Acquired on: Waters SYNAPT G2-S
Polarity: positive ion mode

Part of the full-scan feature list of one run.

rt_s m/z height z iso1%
720 165.048 3.3e2 - -
720 802.792 3.3e2 - -
720 175.124 3.0e2 - -
720 609.256 3.0e2 - -
720 259.153 2.9e2 - -
720 241.178 2.4e2 - -
720 786.822 1.8e2 - -
720 365.156 1.8e2 - -
720 290.845 1.6e2 - -
725 282.221 8.5e2 - -
725 182.191 2.8e2 - -
725 740.756 2.7e2 - -
725 167.092 2.1e2 - -
725 166.950 1.9e2 - -
728 230.146 5.6e2 - -
728 381.108 4.2e2 - -
728 631.275 3.1e2 - -
728 150.977 3.0e2 - -
728 448.884 1.9e2 - -
728 407.128 1.7e2 - -
728 160.088 1.6e2 - -
733 179.064 1.2e3 - -
733 698.767 4.0e2 - -
733 386.844 2.7e2 - -
733 245.116 2.7e2 - -
733 229.155 2.6e2 - -
733 714.739 2.6e2 - -
733 350.267 2.6e2 - -
733 304.301 2.4e2 - -
733 121.076 2.2e2 - -
733 217.145 2.2e2 - -
733 847.706 2.0e2 - -
733 203.127 1.7e2 - -
736 136.087 6.0e2 - -
736 180.113 4.7e2 - -
736 789.635 4.6e2 - -
736 166.109 4.4e2 - -
736 153.114 3.7e2 - -
736 175.096 2.9e2 - -
736 113.072 2.2e2 - -
736 133.085 2.0e2 - -
736 543.219 1.8e2 - -
736 445.170 1.8e2 - -
736 284.332 1.5e2 - -
741 164.118 6.7e2 - -
741 218.108 5.3e2 - -
741 141.103 3.2e2 - -
741 557.089 3.1e2 - -
741 258.279 2.9e2 - -
741 402.815 2.4e2 - -
741 553.224 2.1e2 - -
745 123.092 1.6e3 - -
745 331.208 6.3e2 - -
745 562.799 5.2e2 - -
745 845.690 5.1e2 - -
745 585.991 3.1e2 - -
745 596.280 2.8e2 - -
745 350.262 2.6e2 - -
748 342.858 5.3e2 - -
748 832.686 4.5e2 1 50
748 220.111 3.7e2 - -
748 808.904 3.1e2 - -
748 163.086 2.7e2 - -
748 430.244 2.5e2 - -
748 802.805 2.4e2 - -
748 286.951 2.4e2 - -
753 682.802 4.7e2 - -
753 103.075 3.9e2 - -
753 377.178 3.6e2 - -
753 280.099 3.5e2 - -
753 285.131 3.2e2 - -
753 155.154 3.1e2 - -
753 192.139 3.1e2 - -
753 549.192 2.8e2 - -
753 334.098 2.6e2 - -
753 301.142 2.5e2 - -
753 378.124 2.4e2 - -
753 245.113 2.4e2 - -
753 639.259 2.2e2 - -
753 141.983 2.2e2 - -
753 162.112 2.1e2 - -
753 399.177 2.1e2 - -
753 205.144 1.8e2 - -
756 138.103 1.1e3 - -
756 150.128 5.2e2 - -
756 818.667 4.9e2 - -
756 163.123 4.3e2 - -
756 188.118 3.9e2 - -
756 718.831 3.5e2 - -
756 705.507 3.0e2 - -
756 194.131 3.0e2 - -
756 251.046 3.0e2 - -
761 467.204 5.6e2 - -
761 381.109 5.3e2 - -
761 193.133 4.0e2 - -
761 352.105 3.1e2 - -
761 792.766 3.0e2 - -
761 159.091 2.5e2 - -
761 422.148 2.4e2 - -
761 267.097 2.3e2 - -
761 327.380 2.1e2 - -
764 122.097 1.2e3 - -
764 150.103 8.9e2 - -
764 483.176 7.4e2 - -
764 845.699 6.1e2 - -
764 354.285 6.1e2 - -
764 430.389 5.1e2 - -
764 175.133 4.7e2 - -
764 824.710 2.8e2 - -
764 329.155 2.2e2 - -
769 259.079 3.2e2 - -
769 150.091 3.1e2 - -
769 789.631 3.0e2 - -
769 173.107 2.3e2 - -
769 164.144 2.0e2 - -
772 137.108 9.6e2 - -
772 315.177 7.5e2 - -
772 610.186 5.0e2 - -
772 153.103 4.7e2 - -
772 133.076 3.7e2 - -
772 126.091 2.8e2 - -
772 261.073 2.7e2 - -
772 313.235 2.7e2 - -
772 136.075 2.4e2 - -
776 304.298 2.7e2 - -
776 232.170 2.5e2 - -
776 489.194 2.4e2 - -
781 148.112 4.7e2 - -
781 303.104 4.1e2 - -
781 120.081 2.4e2 - -
784 125.082 2.8e3 - -
784 109.076 9.1e2 - -
784 243.122 6.0e2 - -
784 461.140 3.7e2 - -
784 353.208 3.5e2 - -
784 593.220 2.9e2 - -
789 333.094 1.1e3 - -
789 187.144 9.5e2 - -
789 177.113 7.1e2 - -
789 151.098 5.2e2 - -
789 509.198 3.2e2 - -
789 152.107 2.9e2 - -
789 274.097 2.9e2 - -
792 144.982 3.6e3 - -
792 105.954 2.8e3 - -
792 375.214 1.8e3 - -
792 146.981 1.8e3 - -
792 139.915 1.2e3 - -
792 166.098 9.9e2 - -
792 107.061 7.4e2 - -
792 289.069 6.2e2 - -
792 292.073 5.5e2 - -
792 191.129 4.2e2 - -
792 207.125 3.4e2 - -
792 272.150 3.4e2 - -
792 203.129 3.0e2 - -
792 209.140 3.0e2 - -
792 343.877 2.5e2 - -
797 403.110 3.8e3 - -
797 158.964 3.4e3 - -
797 148.087 3.0e3 - -
797 128.143 2.2e3 - -
797 455.124 2.1e3 - -
797 213.112 2.0e3 - -
797 178.122 1.3e3 - -
797 162.103 1.2e3 - -
797 494.808 1.1e3 - -
797 766.757 1.1e3 - -
797 339.157 1.0e3 - -
797 782.732 9.8e2 - -
797 261.131 9.1e2 - -
797 290.074 8.8e2 - -
797 185.113 7.5e2 - -
797 100.112 6.9e2 - -
797 259.915 6.7e2 - -
797 426.821 6.2e2 - -
797 761.570 6.0e2 - -
797 249.048 5.7e2 - -
797 206.886 5.4e2 - -
797 471.096 5.4e2 - -
797 168.113 5.1e2 - -
797 495.824 4.9e2 - -
797 606.778 4.9e2 - -
797 714.743 4.6e2 - -
797 548.821 4.2e2 - -
797 154.098 3.9e2 - -
797 653.284 3.3e2 - -
797 192.115 3.2e2 - -
797 245.115 2.6e2 - -
800 194.118 3.0e3 - -
800 163.098 2.3e3 - -
800 158.096 2.0e3 - -
800 134.071 9.1e2 - -
800 216.923 8.3e2 - -
800 353.219 8.1e2 - -
800 149.082 6.0e2 - -
800 175.097 5.1e2 - -
800 454.826 3.7e2 - -
800 790.638 2.6e2 - -
809 230.890 2.7e3 - -
